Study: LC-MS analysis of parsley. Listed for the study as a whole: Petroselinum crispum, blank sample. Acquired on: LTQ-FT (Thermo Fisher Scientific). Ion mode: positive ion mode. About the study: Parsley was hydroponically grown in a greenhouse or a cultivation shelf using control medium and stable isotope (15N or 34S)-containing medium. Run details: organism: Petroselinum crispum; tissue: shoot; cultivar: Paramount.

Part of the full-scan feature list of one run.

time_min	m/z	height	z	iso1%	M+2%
11.08	581.560	3.0e4	-	-	-
11.08	690.594	2.8e4	-	-	-
11.08	799.592	2.3e4	1	62	-
11.08	480.421	2.1e4	-	-	-
11.11	274.873	3.6e4	-	-	-
11.11	756.612	3.1e4	1	77	55
11.11	736.634	2.4e4	-	-	-
11.11	526.166	2.4e4	-	-	-
11.14	358.835	5.1e4	-	-	-
11.14	1104.935	2.5e4	-	-	-
11.14	871.588	2.5e4	-	-	-
11.14	480.427	2.3e4	-	-	-
11.14	578.909	2.1e4	-	-	-
11.14	662.870	2.0e4	-	-	-
11.18	528.756	3.7e4	-	-	-
11.18	613.867	3.3e4	-	-	-
11.18	794.711	2.9e4	-	-	-
11.18	618.706	2.8e4	-	-	-
11.18	543.735	2.7e4	-	-	-
11.18	542.828	2.6e4	-	-	-
11.18	336.949	2.1e4	-	-	-
11.21	694.681	7.2e4	1	13	54
11.21	526.758	6.8e4	-	-	-
11.21	584.712	5.6e4	-	-	-
11.21	882.574	4.8e4	-	-	-
11.21	780.640	3.9e4	-	-	-
11.21	526.180	3.1e4	-	-	-
11.21	660.687	3.0e4	-	-	-
11.21	948.563	2.9e4	-	-	-
11.21	787.628	2.9e4	1	77	-
11.21	420.910	2.8e4	-	-	-
11.21	504.872	2.7e4	-	-	-
11.21	1050.500	2.6e4	-	-	-
11.21	946.565	2.6e4	1	32	-
11.21	378.805	2.4e4	-	-	-
11.21	710.751	2.3e4	-	-	-
11.21	444.794	2.3e4	-	-	-
11.21	839.595	2.3e4	-	-	-
11.21	626.790	2.1e4	-	-	-
11.21	1030.527	2.1e4	-	-	-
